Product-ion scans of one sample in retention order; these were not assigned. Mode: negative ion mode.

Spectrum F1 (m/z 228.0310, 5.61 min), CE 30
41.0173  0.104
88.0384  1.000

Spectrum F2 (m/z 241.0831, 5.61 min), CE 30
41.9992  0.104
59.0146  0.495
154.0525  1.000

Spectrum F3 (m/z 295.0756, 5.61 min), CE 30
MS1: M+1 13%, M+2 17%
59.0164  0.337
130.0612  1.000

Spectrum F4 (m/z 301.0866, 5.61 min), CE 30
59.0126  0.266
88.0385  1.000
201.0188  0.302

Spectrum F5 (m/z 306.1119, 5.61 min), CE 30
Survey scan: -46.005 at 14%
75.0058  0.492
88.0382  1.000

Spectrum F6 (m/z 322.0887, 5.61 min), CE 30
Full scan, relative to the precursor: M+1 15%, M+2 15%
88.0394  1.000
130.0628  0.360

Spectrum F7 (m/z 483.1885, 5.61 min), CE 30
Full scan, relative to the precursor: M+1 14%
83.0098  0.066
83.0164  0.150
88.0387  0.462
89.0257  0.138
101.0229  0.330
130.0589  0.603
131.0356  0.063
142.0489  1.000
149.0451  0.401

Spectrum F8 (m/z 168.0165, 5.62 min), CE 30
41.0134  0.286
41.0180  1.000

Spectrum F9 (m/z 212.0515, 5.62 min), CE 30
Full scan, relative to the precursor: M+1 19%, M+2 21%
41.0161  0.114
57.9762  0.203
82.9990  0.243
88.0393  1.000
124.0158  0.297
126.0029  0.199
151.0170  0.546
168.0162  0.345
170.0300  0.463

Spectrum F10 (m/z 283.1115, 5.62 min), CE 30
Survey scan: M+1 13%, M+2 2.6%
87.0115  0.011
88.0398  1.000
105.0170  0.012
112.0487  0.012
130.0628  0.087
197.0485  0.024

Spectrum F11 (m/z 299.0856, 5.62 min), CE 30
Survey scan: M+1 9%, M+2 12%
59.0136  0.048
88.0395  1.000
112.0480  0.023
130.0592  0.106
130.0721  0.015
213.0128  0.013

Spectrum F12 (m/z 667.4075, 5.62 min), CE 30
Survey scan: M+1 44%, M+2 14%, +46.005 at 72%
667.2908  0.093
667.3742  0.093
667.4112  1.000

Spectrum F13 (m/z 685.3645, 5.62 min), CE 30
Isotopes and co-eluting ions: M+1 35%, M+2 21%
641.3894  0.484
685.3627  1.000

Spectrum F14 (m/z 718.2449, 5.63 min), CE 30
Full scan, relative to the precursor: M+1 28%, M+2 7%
88.0396  0.083
130.0629  0.087
587.1953  1.000
718.2372  0.051

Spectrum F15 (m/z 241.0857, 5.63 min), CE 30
59.0141  1.000

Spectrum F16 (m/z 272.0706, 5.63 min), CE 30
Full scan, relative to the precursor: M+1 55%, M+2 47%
60.9964  0.040
83.0015  0.047
88.0407  0.336
170.0313  1.000

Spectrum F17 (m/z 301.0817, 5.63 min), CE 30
59.0137  0.063
88.0408  1.000
111.0047  0.777
130.0653  0.281

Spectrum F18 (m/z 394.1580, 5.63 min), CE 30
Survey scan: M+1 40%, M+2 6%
164.0703  0.398
166.0607  1.000
184.0724  0.842
185.0609  0.633

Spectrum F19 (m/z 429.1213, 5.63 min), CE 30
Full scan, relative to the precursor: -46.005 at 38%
61.9912  0.113
135.0303  1.000

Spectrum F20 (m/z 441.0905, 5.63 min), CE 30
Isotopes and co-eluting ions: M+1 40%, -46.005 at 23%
170.0281  0.716
212.0554  1.000
212.0615  0.400

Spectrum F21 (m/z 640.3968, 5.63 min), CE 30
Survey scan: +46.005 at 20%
596.3527  0.219
610.3911  0.133
640.3978  1.000

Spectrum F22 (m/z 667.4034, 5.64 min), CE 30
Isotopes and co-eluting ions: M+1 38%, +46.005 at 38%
667.3494  0.038
667.4105  1.000
667.4631  0.019

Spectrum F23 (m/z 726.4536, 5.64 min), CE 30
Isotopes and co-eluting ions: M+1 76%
726.3729  0.062
726.4526  1.000

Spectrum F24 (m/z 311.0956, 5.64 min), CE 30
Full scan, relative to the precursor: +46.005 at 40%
88.0368  1.000

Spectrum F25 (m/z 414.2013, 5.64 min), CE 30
241.0750  1.000
289.9485  0.183

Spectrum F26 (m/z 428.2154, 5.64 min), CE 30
127.0502  0.109
145.0999  0.233
297.0828  0.666
428.2113  1.000

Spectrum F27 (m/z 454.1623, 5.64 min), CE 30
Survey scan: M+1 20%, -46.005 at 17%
88.0415  0.823
130.0631  1.000
179.0532  0.196
275.0738  0.242

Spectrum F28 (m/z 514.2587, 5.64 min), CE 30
514.3152  1.000

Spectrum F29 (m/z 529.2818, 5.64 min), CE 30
257.2049  0.121
485.2593  0.417
485.2867  0.542
485.3119  1.000
499.3354  0.338
529.2805  0.087

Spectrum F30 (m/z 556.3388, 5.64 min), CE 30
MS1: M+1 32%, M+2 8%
512.2712  0.110
556.3421  1.000

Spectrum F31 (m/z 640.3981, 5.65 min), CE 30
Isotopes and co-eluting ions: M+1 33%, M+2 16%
596.2670  0.046
596.3668  0.368
610.3764  0.418
610.3937  0.186
640.3959  1.000

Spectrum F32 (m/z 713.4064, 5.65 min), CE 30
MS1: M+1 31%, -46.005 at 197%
669.3422  0.222
669.3964  1.000
681.2759  0.056
686.2919  0.338

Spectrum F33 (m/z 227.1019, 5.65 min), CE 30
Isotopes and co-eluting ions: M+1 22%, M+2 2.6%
121.0308  1.000

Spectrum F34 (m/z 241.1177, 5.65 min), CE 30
114.9703  1.000

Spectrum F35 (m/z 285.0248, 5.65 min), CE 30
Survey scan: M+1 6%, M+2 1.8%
80.9640  0.533
148.9886  0.090
225.0080  1.000
285.0210  0.083

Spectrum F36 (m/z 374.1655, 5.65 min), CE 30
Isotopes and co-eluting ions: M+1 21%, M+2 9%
88.0394  0.134
130.0580  0.609
159.0759  0.180
172.1058  0.187
243.1387  1.000
330.1370  0.712

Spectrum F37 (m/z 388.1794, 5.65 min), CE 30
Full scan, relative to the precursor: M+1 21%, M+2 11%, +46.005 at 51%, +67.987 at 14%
144.0757  0.259
228.0387  0.488
344.1541  0.400
344.1619  1.000

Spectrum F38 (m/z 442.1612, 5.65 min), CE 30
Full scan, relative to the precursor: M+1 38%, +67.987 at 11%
73.0307  0.911
88.0424  1.000
130.0632  0.912

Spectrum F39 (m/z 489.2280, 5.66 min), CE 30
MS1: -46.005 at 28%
445.2015  0.500
445.2223  1.000
459.2109  0.677

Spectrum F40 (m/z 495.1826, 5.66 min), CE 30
495.1702  1.000

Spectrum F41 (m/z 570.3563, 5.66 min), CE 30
257.1577  0.336
526.2646  0.480
570.3517  1.000
570.3632  0.500

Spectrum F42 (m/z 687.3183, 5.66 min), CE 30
669.3041  1.000

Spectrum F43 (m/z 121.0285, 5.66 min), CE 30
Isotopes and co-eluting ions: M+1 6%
59.0159  1.000

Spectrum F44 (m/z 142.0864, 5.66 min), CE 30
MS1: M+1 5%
59.0148  1.000

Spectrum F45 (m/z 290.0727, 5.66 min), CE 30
70.0293  1.000
128.0327  0.676
128.0406  0.507
148.0073  0.909

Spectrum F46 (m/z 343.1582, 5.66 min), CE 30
59.0175  0.509
74.0215  0.285
145.0981  0.797
228.1307  1.000

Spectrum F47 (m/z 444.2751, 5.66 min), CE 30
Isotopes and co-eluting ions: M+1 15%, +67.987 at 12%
145.1006  0.467
356.1552  0.098
414.2566  0.316
414.2719  1.000

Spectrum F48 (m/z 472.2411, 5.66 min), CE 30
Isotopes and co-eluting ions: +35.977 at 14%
128.0311  0.145
275.0748  0.085
357.2073  0.242
400.2148  0.153
428.2909  0.212
442.2453  0.161
472.2474  1.000

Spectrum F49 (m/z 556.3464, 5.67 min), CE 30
299.2076  0.063
410.2315  0.028
512.2714  0.093
512.3492  0.031
556.3429  1.000

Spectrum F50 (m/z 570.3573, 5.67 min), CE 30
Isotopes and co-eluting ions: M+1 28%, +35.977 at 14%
526.2563  0.030
556.3342  0.122
570.3511  1.000

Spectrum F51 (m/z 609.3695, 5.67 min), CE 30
565.3068  0.190
565.3483  1.000

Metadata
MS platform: ABI Sciex 6600 TripleTOF
Preparation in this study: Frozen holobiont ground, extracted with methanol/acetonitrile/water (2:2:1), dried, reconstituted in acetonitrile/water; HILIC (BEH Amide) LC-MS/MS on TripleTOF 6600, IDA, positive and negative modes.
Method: HILIC, negative mode
Run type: pooled QC
This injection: chromatography: HILIC; ACQUITY UPLC BEH Amide (100 x 2.1mm,1.7um); material: Holobiont; sample source: holobiont
Project: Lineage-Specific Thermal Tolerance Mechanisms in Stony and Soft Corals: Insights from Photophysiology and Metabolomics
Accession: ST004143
